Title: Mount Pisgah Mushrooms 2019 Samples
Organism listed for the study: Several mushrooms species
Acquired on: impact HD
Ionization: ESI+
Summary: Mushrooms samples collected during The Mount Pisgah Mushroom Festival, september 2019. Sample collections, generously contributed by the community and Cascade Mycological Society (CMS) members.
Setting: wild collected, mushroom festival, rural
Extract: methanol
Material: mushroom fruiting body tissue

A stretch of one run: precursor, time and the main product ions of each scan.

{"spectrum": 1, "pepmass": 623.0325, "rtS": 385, "ions": [[623.0301,1.00],[621.4410,0.04],[558.0148,0.26],[541.0048,0.11],[540.0039,0.85],[477.9845,0.29],[475.9908,0.18],[457.9824,0.04],[455.9814,0.11],[439.2954,0.06],[415.9642,0.10],[413.9697,0.07],[393.9620,0.15],[375.2964,0.04],[373.9547,0.04],[353.9450,0.04],[351.9550,0.05],[331.9434,0.08],[309.9403,0.04],[289.9321,0.04],[269.9229,0.04],[227.0240,0.06],[204.9554,0.04],[194.9945,0.06]]}

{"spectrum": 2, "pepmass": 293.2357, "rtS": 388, "ions": [[261.2141,0.08],[187.1310,0.06],[177.1441,0.06],[177.1102,0.10],[173.1125,0.07],[163.0916,0.14],[160.1001,0.08],[159.0960,0.13],[147.0955,0.08],[145.0806,0.15],[138.1140,0.07],[137.1119,0.05],[137.0725,0.06],[135.0940,0.24],[131.0624,0.21],[123.0929,0.20],[121.0786,0.16],[119.0633,0.12],[117.0473,0.09],[109.0769,0.66],[107.0603,0.18],[96.0646,0.10],[95.0583,1.00],[93.0432,0.30],[83.0223,0.11],[81.0421,0.69],[79.0265,0.12],[67.0242,0.31]]}

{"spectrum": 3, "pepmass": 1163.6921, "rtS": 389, "ions": [[1163.6912,0.11],[1001.6282,0.04],[584.1573,0.12],[582.5389,0.09],[581.5325,0.36],[580.5295,1.00],[422.1024,0.14],[324.1176,0.05],[162.0562,0.11]]}

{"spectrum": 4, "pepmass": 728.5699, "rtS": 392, "ions": [[725.5778,0.23],[599.5068,0.14],[589.5160,0.11],[567.5126,0.27],[566.5135,0.52],[549.5016,0.22],[548.4999,0.38],[532.3984,0.11],[531.3977,0.14],[530.4957,0.16],[492.3690,0.12],[491.3774,0.13],[368.3067,0.12],[337.2694,0.11],[310.2646,0.16],[295.2661,0.18],[294.2666,0.64],[292.2516,0.19],[282.2659,0.29],[277.2424,0.29],[276.2576,0.59],[272.2457,0.43],[260.2315,0.12],[259.2331,0.23],[254.2307,0.11],[184.0533,1.00],[147.0961,0.13],[108.0572,0.12]]}

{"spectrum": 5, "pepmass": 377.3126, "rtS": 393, "ions": [[377.3109,0.63],[375.2947,0.19],[252.1724,0.17],[251.1652,0.14],[250.1584,0.17],[249.1470,0.07],[237.1516,0.07],[235.1313,0.07],[225.1497,0.12],[223.1326,0.09],[213.1457,0.10],[211.1305,0.17],[209.1173,0.08],[199.1283,0.11],[197.1143,0.10],[195.1008,0.07],[183.0983,0.12],[171.0993,0.13],[159.0960,0.50],[158.0831,0.18],[157.0806,1.00],[149.1108,0.18],[147.0952,0.07],[123.0936,0.07],[121.0775,0.09],[109.0773,0.09],[93.0431,0.07],[69.0399,0.07]]}

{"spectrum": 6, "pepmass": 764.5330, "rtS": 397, "ions": [[762.6255,0.17],[761.5955,0.24],[761.5300,0.13],[750.5922,0.22],[732.5768,0.12],[578.5146,0.16],[577.5096,0.50],[576.5036,0.45],[575.5060,0.25],[526.3413,0.15],[500.3886,0.19],[482.2927,0.17],[481.2855,0.47],[474.3758,0.24],[317.2339,0.11],[293.1109,0.11],[275.0987,0.11],[236.1337,0.11],[228.1872,0.12],[227.1831,0.45],[210.1749,0.10],[209.1720,0.44],[191.1596,0.11],[185.0602,0.23],[184.0559,1.00],[154.0652,0.26],[147.0437,0.15],[142.0670,0.11]]}

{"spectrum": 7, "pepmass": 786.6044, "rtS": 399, "ions": [[786.6003,0.08],[784.5794,0.03],[700.4875,0.08],[699.4804,0.16],[640.4573,0.03],[639.4443,0.11],[599.5046,0.04],[559.3063,0.11],[494.3870,0.07],[493.3845,0.19],[315.0943,0.17],[267.1798,0.04],[207.9798,0.03],[185.0595,0.09],[184.0547,1.00]]}

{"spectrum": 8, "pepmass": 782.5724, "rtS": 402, "ions": [[782.5746,0.14],[762.6000,0.03],[600.5084,0.03],[599.5041,0.12],[207.9803,0.07],[185.0575,0.04],[184.0549,1.00]]}

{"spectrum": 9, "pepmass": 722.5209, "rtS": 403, "ions": [[722.5200,1.00],[720.5424,0.14],[720.4744,0.09],[719.4594,0.22],[625.5006,0.07],[624.5059,0.09],[623.4979,0.20],[622.4871,0.31],[621.4834,0.46],[603.5306,0.09],[602.5269,0.08],[601.5206,0.07],[600.5032,0.13],[599.4974,0.42],[579.5260,0.08],[578.5216,0.31],[577.5131,0.07],[550.4976,0.07],[549.4886,0.15],[498.3873,0.07],[458.3096,0.06],[276.2625,0.06],[265.2355,0.07],[263.2226,0.07],[184.0532,0.06],[120.9427,0.26],[109.0778,0.09],[95.0589,0.07]]}

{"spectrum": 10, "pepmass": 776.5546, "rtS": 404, "ions": [[774.5471,0.11],[773.5423,0.08],[757.5822,0.22],[756.5815,0.51],[599.4980,0.08],[573.4882,0.13],[498.3798,0.10],[496.3605,0.10],[426.3156,0.21],[410.3223,0.12],[396.3056,0.07],[358.2883,0.09],[350.2962,0.09],[344.2849,0.11],[342.2748,0.08],[341.2802,0.10],[340.2733,0.38],[338.2676,0.14],[337.2632,0.53],[322.2629,0.13],[272.2459,0.10],[184.0551,0.39],[172.0771,0.15],[154.0650,1.00],[142.0646,0.37],[138.0693,0.12],[108.0546,0.13],[96.0538,0.08]]}

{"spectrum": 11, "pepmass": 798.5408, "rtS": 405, "ions": [[798.5449,0.09],[796.5665,0.33],[796.5121,0.16],[795.5700,0.27],[794.5689,0.13],[779.6231,0.16],[778.6207,0.37],[761.6093,0.18],[760.6069,0.25],[737.4961,0.07],[734.5274,0.13],[709.4984,0.20],[628.3691,0.10],[612.3749,0.18],[599.5037,0.47],[503.4115,0.08],[502.4071,0.13],[460.2341,0.10],[457.2279,0.11],[442.2261,0.09],[439.2156,0.11],[413.2602,0.20],[380.2728,0.18],[337.2593,0.08],[207.9800,0.31],[205.0066,0.10],[195.0803,0.08],[184.0556,1.00]]}

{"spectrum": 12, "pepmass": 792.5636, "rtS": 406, "ions": [[792.5646,1.00],[790.6597,0.29],[790.5843,0.12],[789.5941,0.03],[789.5496,0.02],[779.6245,0.03],[778.6215,0.07],[775.5901,0.02],[761.6227,0.03],[760.6128,0.10],[734.5261,0.02],[723.5340,0.02],[722.5222,0.04],[709.5071,0.02],[703.4980,0.03],[611.4869,0.02],[605.5309,0.02],[604.5369,0.04],[599.4966,0.02],[528.4293,0.03],[526.4115,0.02],[502.4072,0.03],[498.3761,0.05],[495.2959,0.02],[236.1331,0.05],[194.9909,0.03],[184.0545,0.15],[175.0178,0.02]]}

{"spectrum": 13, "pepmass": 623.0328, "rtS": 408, "ions": [[623.0302,1.00],[621.4105,0.05],[558.0148,0.21],[541.0033,0.05],[540.0046,0.80],[477.9842,0.23],[475.9873,0.16],[455.9868,0.13],[415.9658,0.07],[413.9677,0.10],[393.9650,0.16],[353.9419,0.04],[351.9508,0.07],[331.9434,0.06],[289.9300,0.05]]}

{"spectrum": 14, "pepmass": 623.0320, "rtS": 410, "ions": [[623.0322,1.00],[621.4533,0.05],[621.4110,0.05],[558.0154,0.26],[541.0088,0.09],[540.0043,0.80],[478.9825,0.05],[477.9846,0.34],[475.9887,0.17],[455.9852,0.19],[415.9689,0.08],[413.9720,0.06],[393.9619,0.15],[351.9524,0.06],[331.9448,0.10],[329.9473,0.05],[291.9276,0.05],[289.9299,0.06],[269.9254,0.04],[125.9696,0.06]]}

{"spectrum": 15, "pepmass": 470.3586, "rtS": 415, "ions": [[378.3142,0.31],[377.3124,1.00],[211.0784,0.04],[197.1139,0.07],[183.1000,0.04],[165.0303,0.04],[159.0973,0.23],[158.0862,0.06],[157.0811,0.40],[149.1107,0.04],[109.0775,0.07],[95.0587,0.05]]}

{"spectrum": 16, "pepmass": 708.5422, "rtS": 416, "ions": [[708.5455,0.09],[599.5028,0.05],[531.4926,0.06],[530.4854,0.12],[529.4763,0.15],[528.4734,0.31],[512.4728,0.07],[511.4687,0.15],[510.4640,0.44],[499.4664,0.05],[498.4641,0.14],[482.4684,0.13],[366.2933,0.10],[357.0547,0.06],[348.2814,0.20],[318.2664,0.05],[295.2722,0.06],[294.2669,0.17],[277.2588,0.24],[276.2559,1.00],[262.2384,0.05],[260.2329,0.04],[259.2292,0.16],[253.2218,0.09],[252.2186,0.42],[235.1913,0.06],[223.0484,0.04],[135.0934,0.04]]}

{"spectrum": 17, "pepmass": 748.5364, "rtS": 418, "ions": [[748.5363,1.00],[732.5822,0.01],[496.3221,0.01],[464.2825,0.01],[463.2773,0.01],[318.2296,0.01],[299.2242,0.01]]}

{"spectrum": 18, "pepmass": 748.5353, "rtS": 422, "ions": [[748.5380,1.00],[746.5363,0.14],[746.4883,0.07],[745.5250,0.11],[745.4720,0.08],[733.5841,0.09],[732.5789,0.37],[625.5266,0.05],[615.4970,0.06],[604.5317,0.22],[603.5323,0.15],[578.4785,0.07],[577.5213,0.06],[576.5034,0.10],[575.5031,0.21],[472.3575,0.07],[464.2863,0.18],[463.2771,0.44],[339.2866,0.05],[313.2654,0.06],[299.2201,0.07],[273.2372,0.05],[272.2232,0.06],[255.1971,0.05],[187.0184,0.23],[184.0540,0.10],[148.9786,0.07],[123.0968,0.05]]}

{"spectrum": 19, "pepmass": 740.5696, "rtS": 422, "ions": [[738.5529,0.19],[723.5574,0.08],[722.5629,0.11],[603.5346,0.05],[601.5237,0.04],[561.5069,0.12],[560.5020,0.22],[550.4915,0.05],[549.4844,0.15],[545.5078,0.04],[544.5063,0.09],[543.4965,0.11],[542.4913,0.32],[530.4904,0.04],[397.3440,0.05],[396.3393,0.16],[378.3286,0.06],[301.2828,0.06],[300.2780,0.24],[278.2357,0.13],[262.2384,0.08],[261.2270,0.22],[260.2241,1.00],[244.1975,0.05],[243.1955,0.19],[231.1945,0.05],[203.1635,0.04],[194.9847,0.11]]}

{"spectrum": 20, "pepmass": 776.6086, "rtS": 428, "ions": [[776.6082,0.05],[760.6039,0.15],[759.6000,0.61],[758.5960,1.00],[721.4807,0.03],[710.5581,0.07],[549.5073,0.06],[548.4996,0.06],[531.4933,0.03],[530.4908,0.07],[498.3786,0.16],[497.3644,0.07],[496.3568,0.24],[480.3615,0.04],[478.3500,0.03],[368.3091,0.06],[355.0611,0.04],[277.2604,0.03],[276.2562,0.21],[236.1344,0.05],[184.0542,0.11]]}

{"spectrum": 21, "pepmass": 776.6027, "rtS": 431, "ions": [[774.5005,0.03],[760.5988,0.17],[759.6000,0.67],[758.5979,1.00],[721.4765,0.07],[597.4843,0.06],[575.5007,0.04],[530.4924,0.03],[499.3767,0.08],[498.3754,0.14],[497.3689,0.05],[496.3581,0.18],[480.3631,0.06],[371.0942,0.03],[355.0600,0.03],[344.2889,0.03],[236.1361,0.07],[184.0551,0.12],[146.9616,0.04]]}

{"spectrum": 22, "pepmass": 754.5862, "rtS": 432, "ions": [[752.5649,0.22],[751.5553,0.21],[737.5742,0.06],[736.5720,0.12],[575.5203,0.09],[574.5166,0.19],[559.5267,0.04],[558.5208,0.10],[557.5119,0.10],[556.5082,0.22],[481.2883,0.08],[397.3438,0.04],[396.3415,0.15],[378.3299,0.04],[366.3280,0.04],[317.2360,0.05],[301.2829,0.05],[300.2794,0.23],[293.2559,0.04],[292.2527,0.12],[276.2493,0.05],[275.2440,0.24],[274.2404,1.00],[258.2166,0.05],[257.2127,0.25],[245.2121,0.06],[184.0549,0.67],[95.0593,0.05]]}

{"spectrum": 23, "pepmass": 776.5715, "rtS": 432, "ions": [[776.5687,1.00],[773.5116,0.01],[761.6025,0.01],[760.6055,0.04],[759.5984,0.15],[758.5952,0.27],[721.4832,0.01],[713.5494,0.01],[597.4880,0.01],[499.3785,0.02],[498.3745,0.05],[497.3611,0.02],[496.3582,0.06],[494.2995,0.01],[355.0613,0.02],[272.2335,0.01],[271.2301,0.02],[236.1337,0.01],[223.0500,0.01],[184.0532,0.01],[167.0497,0.01],[146.9587,0.01],[109.0779,0.01]]}

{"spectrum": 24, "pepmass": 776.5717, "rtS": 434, "ions": [[776.5681,1.00],[760.5984,0.03],[759.5992,0.09],[758.5960,0.16],[597.4888,0.01],[499.3816,0.01],[498.3754,0.02],[497.3658,0.01],[496.3599,0.03],[494.3033,0.01],[478.3494,0.01],[429.0834,0.01],[371.0930,0.01],[359.0201,0.01],[357.0576,0.01],[356.0645,0.01],[355.0606,0.03],[341.0104,0.01],[299.0478,0.01],[284.9941,0.01],[281.0401,0.01],[271.2305,0.01],[236.1344,0.01],[223.0464,0.01],[144.0790,0.01]]}

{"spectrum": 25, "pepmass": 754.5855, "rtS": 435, "ions": [[737.5785,0.06],[736.5745,0.10],[575.5203,0.08],[574.5179,0.20],[559.5255,0.04],[558.5202,0.09],[557.5117,0.10],[556.5060,0.25],[397.3417,0.05],[396.3397,0.14],[378.3293,0.03],[366.3275,0.04],[301.2827,0.05],[300.2786,0.20],[293.2549,0.03],[292.2503,0.12],[275.2424,0.22],[274.2402,1.00],[262.2405,0.03],[258.2159,0.04],[257.2127,0.20],[245.2123,0.06],[184.0552,0.14],[145.0797,0.03]]}

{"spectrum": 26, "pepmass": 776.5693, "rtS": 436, "ions": [[776.5676,1.00],[761.6037,0.01],[760.5975,0.02],[759.6010,0.10],[758.5945,0.19],[499.3765,0.01],[498.3747,0.03],[497.3624,0.01],[496.3606,0.03],[494.3086,0.01],[429.0836,0.02],[373.0900,0.01],[371.0925,0.03],[360.0210,0.01],[359.0186,0.02],[357.0567,0.01],[356.0601,0.02],[355.0602,0.07],[348.2794,0.01],[341.0087,0.01],[300.0529,0.01],[299.0511,0.03],[297.0706,0.01],[284.9988,0.02],[281.0403,0.01],[266.9855,0.01],[236.1330,0.01],[223.0474,0.03]]}

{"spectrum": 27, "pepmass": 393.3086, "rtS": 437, "ions": [[393.3066,0.49],[269.1733,0.22],[268.1687,1.00],[267.1587,0.06],[254.1471,0.04],[253.1446,0.16],[241.1465,0.04],[227.1266,0.03],[224.1420,0.04],[215.1286,0.04],[214.1165,0.03],[211.1324,0.04],[209.1157,0.04],[199.0937,0.03],[197.1161,0.06],[183.0978,0.04],[109.0767,0.03]]}

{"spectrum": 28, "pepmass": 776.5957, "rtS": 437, "ions": [[760.6009,0.15],[759.5982,0.53],[758.5961,1.00],[498.3759,0.21],[497.3647,0.07],[496.3612,0.18],[445.1153,0.09],[430.0822,0.10],[429.0822,0.19],[373.0873,0.07],[372.0944,0.11],[371.0924,0.27],[361.0172,0.07],[360.0190,0.10],[359.0204,0.26],[357.0583,0.15],[356.0619,0.25],[355.0615,0.73],[341.0093,0.08],[301.0498,0.06],[300.0527,0.08],[299.0496,0.29],[297.0686,0.07],[284.9972,0.15],[281.0389,0.15],[236.1353,0.06],[225.0289,0.06],[223.0480,0.24]]}

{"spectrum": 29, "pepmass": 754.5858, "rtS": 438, "ions": [[752.5646,0.21],[751.5532,0.10],[464.2798,0.11],[463.2764,0.38],[396.3446,0.04],[337.2704,0.03],[299.2253,0.04],[274.2410,0.07],[257.2108,0.05],[184.0548,1.00],[148.9749,0.04]]}

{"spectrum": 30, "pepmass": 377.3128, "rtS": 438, "ions": [[377.3114,0.49],[253.1793,0.43],[252.1724,1.00],[251.1653,0.53],[238.1534,0.18],[237.1489,0.56],[225.1480,0.27],[223.1316,0.15],[211.1317,0.34],[209.1165,0.21],[199.1304,0.44],[197.1155,0.35],[195.1001,0.21],[185.1139,0.25],[183.0981,0.46],[171.0961,0.17],[169.0830,0.24],[157.0804,0.56],[155.0646,0.24],[145.0811,0.19],[143.0625,0.13],[123.0947,0.15],[109.0773,0.30],[107.0611,0.18],[95.0592,0.14],[83.0561,0.37],[81.0428,0.31],[69.0405,0.46]]}

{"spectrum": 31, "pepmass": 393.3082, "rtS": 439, "ions": [[393.3076,0.58],[269.1733,0.22],[268.1687,1.00],[267.1619,0.10],[254.1495,0.05],[253.1450,0.17],[241.1438,0.05],[227.1280,0.03],[224.1396,0.05],[215.1264,0.03],[214.1194,0.04],[211.1315,0.04],[209.1157,0.03],[199.0933,0.03],[197.1148,0.04],[183.0987,0.05],[173.0767,0.03],[171.0964,0.03],[109.0765,0.04]]}

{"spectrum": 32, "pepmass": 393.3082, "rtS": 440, "ions": [[393.3066,0.59],[270.1744,0.04],[269.1728,0.29],[268.1687,1.00],[267.1597,0.08],[254.1480,0.08],[253.1461,0.20],[251.1662,0.04],[241.1454,0.08],[227.1287,0.07],[226.1554,0.04],[224.1416,0.11],[223.1308,0.03],[215.1269,0.04],[211.1310,0.05],[209.1164,0.05],[197.1142,0.04],[184.1035,0.04],[183.0978,0.11],[181.0841,0.03],[171.0969,0.03],[157.0806,0.06],[155.0639,0.03],[123.0922,0.05],[121.0753,0.05],[109.0748,0.04],[83.0586,0.04],[69.0411,0.05]]}

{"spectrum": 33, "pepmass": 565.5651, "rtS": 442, "ions": [[565.5671,0.05],[328.3293,0.05],[327.3276,0.21],[311.3018,0.21],[310.2996,0.81],[309.3151,0.17],[300.2961,0.05],[299.2929,0.25],[283.2701,0.23],[282.2672,1.00],[281.2812,0.17]]}

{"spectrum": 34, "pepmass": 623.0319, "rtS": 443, "ions": [[623.0302,1.00],[621.4332,0.05],[558.0179,0.19],[541.0031,0.05],[540.0028,0.78],[478.9815,0.04],[477.9863,0.28],[475.9865,0.18],[457.9779,0.07],[455.9799,0.12],[429.3251,0.04],[415.9674,0.08],[413.9717,0.18],[395.9579,0.04],[393.9633,0.18],[353.9503,0.05],[351.9473,0.13],[349.9498,0.04],[334.9259,0.05],[331.9436,0.07],[291.9320,0.04],[289.9294,0.05],[287.9352,0.04]]}

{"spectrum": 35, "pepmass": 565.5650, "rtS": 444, "ions": [[565.5644,0.11],[328.3324,0.05],[327.3286,0.28],[311.3034,0.20],[310.3006,0.94],[309.3136,0.16],[300.2914,0.06],[299.2949,0.22],[283.2701,0.21],[282.2670,1.00],[281.2821,0.19]]}

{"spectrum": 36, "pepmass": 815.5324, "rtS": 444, "ions": [[815.5324,1.00],[813.6364,0.01],[813.5266,0.01],[812.5049,0.03],[682.5095,0.01],[681.5034,0.01],[640.4942,0.02],[639.4972,0.02],[618.5109,0.01],[601.5034,0.01],[599.5120,0.01],[553.3158,0.01],[537.2914,0.01],[536.2871,0.04],[535.2852,0.12],[507.2836,0.01],[491.2954,0.01],[447.2731,0.01],[367.1693,0.01],[359.2435,0.01],[340.2869,0.01],[338.2712,0.02],[337.2655,0.02],[269.2119,0.01],[217.0172,0.01],[197.0627,0.01],[181.0614,0.01],[95.0622,0.01]]}

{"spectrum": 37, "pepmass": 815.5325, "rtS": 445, "ions": [[815.5327,1.00],[813.5192,0.01],[812.5089,0.01],[681.5057,0.01],[640.4968,0.01],[639.4958,0.05],[618.5164,0.01],[601.5040,0.01],[537.2924,0.01],[536.2896,0.07],[535.2841,0.19],[507.2922,0.02],[491.2986,0.01],[359.2421,0.01],[339.2755,0.01],[338.2657,0.02],[337.2650,0.03],[217.0148,0.01],[199.0073,0.01]]}

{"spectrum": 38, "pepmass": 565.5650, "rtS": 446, "ions": [[565.5604,0.06],[563.3765,0.04],[328.3316,0.04],[327.3300,0.21],[311.3012,0.25],[310.3003,0.81],[309.3178,0.14],[300.2971,0.06],[299.2950,0.24],[283.2691,0.19],[282.2672,1.00],[281.2819,0.14],[277.2595,0.04],[276.2578,0.13],[252.2169,0.08]]}

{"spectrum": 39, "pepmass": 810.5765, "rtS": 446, "ions": [[810.5652,0.03],[808.5582,0.05],[807.5789,0.06],[750.5411,0.04],[639.4948,0.10],[624.5032,0.07],[618.5144,0.05],[617.5115,0.10],[602.5185,0.04],[601.5561,0.04],[600.5040,0.06],[599.5027,0.15],[536.2804,0.05],[535.2842,0.36],[339.2729,0.04],[338.2672,0.25],[337.2643,1.00],[335.2490,0.06],[263.2237,0.06],[245.2141,0.06],[163.1273,0.05],[161.1136,0.04],[151.1262,0.03],[146.9596,0.06],[133.0820,0.04],[123.0919,0.03],[109.0755,0.04],[95.0569,0.03]]}

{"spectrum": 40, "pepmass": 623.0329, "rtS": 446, "ions": [[623.0323,1.00],[621.4424,0.13],[559.0043,0.04],[558.0161,0.28],[541.0061,0.14],[540.0048,0.71],[477.9814,0.28],[475.9948,0.22],[457.9769,0.05],[455.9848,0.13],[415.9634,0.12],[413.9787,0.06],[393.9642,0.10],[353.9276,0.04],[351.9527,0.06],[334.9287,0.04],[333.9360,0.04],[331.9438,0.08],[291.9258,0.06],[287.9352,0.07],[246.9081,0.04]]}

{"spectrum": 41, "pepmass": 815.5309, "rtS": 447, "ions": [[815.5318,1.00],[813.6239,0.04],[813.5696,0.04],[640.5044,0.03],[639.4918,0.04],[587.5259,0.04],[587.4787,0.04],[586.4828,0.05],[537.2951,0.04],[536.2916,0.11],[535.4257,0.04],[535.2893,0.16],[535.2332,0.03],[393.3052,0.03],[337.2672,0.06],[311.1349,0.03],[138.0291,0.04],[137.0388,0.03],[115.0515,0.03]]}

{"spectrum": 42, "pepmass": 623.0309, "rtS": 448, "ions": [[623.0328,1.00],[621.4229,0.05],[559.0281,0.03],[558.0154,0.20],[541.0091,0.04],[540.0063,0.78],[494.0026,0.03],[478.9826,0.04],[477.9832,0.23],[475.9900,0.13],[457.9832,0.04],[455.9814,0.09],[415.9678,0.10],[413.9735,0.10],[393.9642,0.20],[351.9539,0.04],[331.9425,0.10],[329.9533,0.03],[290.9182,0.03],[289.9331,0.05],[248.9651,0.05],[245.9208,0.04]]}

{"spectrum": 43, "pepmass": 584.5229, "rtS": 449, "ions": [[566.5130,0.68],[323.1691,0.75],[300.2825,0.72],[299.2660,1.00],[281.2820,0.96],[197.0577,0.91]]}

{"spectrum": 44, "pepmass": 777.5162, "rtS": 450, "ions": [[777.5165,1.00],[775.5721,0.02],[774.5867,0.02],[760.6044,0.02],[759.6030,0.07],[758.5986,0.15],[721.4692,0.01],[625.5219,0.01],[602.4865,0.01],[601.4777,0.04],[597.4801,0.01],[576.5015,0.01],[575.4974,0.01],[536.2919,0.03],[535.2867,0.10],[499.3864,0.01],[499.2732,0.01],[498.3751,0.05],[498.2715,0.02],[497.3696,0.01],[497.2679,0.08],[496.3596,0.03],[355.0585,0.01],[337.2686,0.02],[236.1332,0.02],[184.0542,0.03],[177.0104,0.02],[146.9614,0.01]]}

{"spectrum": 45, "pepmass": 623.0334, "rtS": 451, "ions": [[623.0294,1.00],[621.4328,0.04],[620.4404,0.04],[559.0206,0.05],[558.0173,0.23],[541.0042,0.05],[540.0032,0.77],[477.9852,0.33],[475.9882,0.11],[455.9774,0.09],[415.9708,0.09],[413.9697,0.11],[393.9661,0.17],[351.9551,0.04],[331.9429,0.05],[291.9295,0.04],[289.9312,0.06],[287.9398,0.06],[282.2680,0.04],[186.9429,0.04]]}

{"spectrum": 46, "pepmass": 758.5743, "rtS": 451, "ions": [[758.5667,0.10],[756.4730,0.04],[755.4684,0.06],[577.5295,0.03],[575.5081,0.03],[562.4866,0.04],[561.4830,0.04],[337.2633,0.18],[299.2488,0.09],[276.2557,0.10],[263.2204,0.03],[225.2069,0.04],[185.0595,0.05],[184.0551,1.00]]}

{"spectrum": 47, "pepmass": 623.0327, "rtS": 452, "ions": [[623.0331,1.00],[621.4133,0.08],[558.0161,0.23],[541.0068,0.11],[540.0039,0.69],[477.9855,0.23],[476.9889,0.03],[475.9857,0.18],[457.9855,0.03],[455.9868,0.13],[415.9690,0.10],[413.9730,0.13],[393.9642,0.15],[373.9561,0.04],[371.9579,0.04],[353.9601,0.04],[333.9376,0.06],[332.9300,0.03],[331.9450,0.08],[237.0906,0.03],[121.0820,0.03]]}

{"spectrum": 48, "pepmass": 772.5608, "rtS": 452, "ions": [[770.6782,0.07],[770.5079,0.09],[769.5827,0.07],[769.5160,0.14],[759.5906,0.07],[758.5958,0.48],[603.5257,0.09],[601.4846,0.07],[599.5051,0.10],[575.4949,0.08],[562.4968,0.06],[561.4820,0.08],[535.2775,0.05],[521.2645,0.06],[499.3782,0.05],[498.3823,0.09],[497.2690,0.08],[480.3663,0.06],[337.2657,0.17],[324.2491,0.06],[323.2470,0.06],[299.2439,0.18],[194.9844,1.00],[121.0789,0.05]]}

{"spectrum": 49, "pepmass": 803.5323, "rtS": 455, "ions": [[803.5311,1.00],[801.5433,0.08],[800.6021,0.04],[748.5417,0.05],[747.4925,0.12],[627.4968,0.04],[624.5012,0.03],[623.5071,0.15],[601.5128,0.05],[599.5059,0.03],[535.2883,0.10],[498.3799,0.03],[184.0567,0.04],[146.9612,0.18]]}

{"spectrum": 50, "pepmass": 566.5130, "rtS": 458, "ions": [[531.4968,0.05],[530.4920,0.06],[368.3056,0.09],[338.2964,0.05],[327.3302,0.03],[311.2996,0.05],[310.3006,0.21],[300.2915,0.04],[299.2967,0.04],[295.2674,0.04],[294.2695,0.15],[283.2702,0.05],[282.2644,0.16],[277.2577,0.21],[276.2555,1.00],[272.2471,0.11],[265.2560,0.04],[264.2551,0.04],[259.2303,0.08],[251.1151,0.05],[247.2293,0.04],[219.1926,0.03],[161.1124,0.03],[147.0954,0.06],[135.0935,0.05],[97.0757,0.05],[97.0373,0.04],[93.0422,0.03]]}

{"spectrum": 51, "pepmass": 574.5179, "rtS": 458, "ions": [[572.4837,0.07],[572.3571,0.07],[571.4493,0.06],[557.5121,0.05],[538.4775,0.05],[403.3079,0.05],[376.3191,0.06],[295.2718,0.06],[294.2663,0.26],[277.2584,0.23],[276.2559,1.00],[264.2550,0.05],[259.2289,0.11],[236.1359,0.08],[197.0568,0.04],[181.0651,0.04],[133.0774,0.06],[123.0916,0.04],[105.0472,0.07],[94.0371,0.04]]}
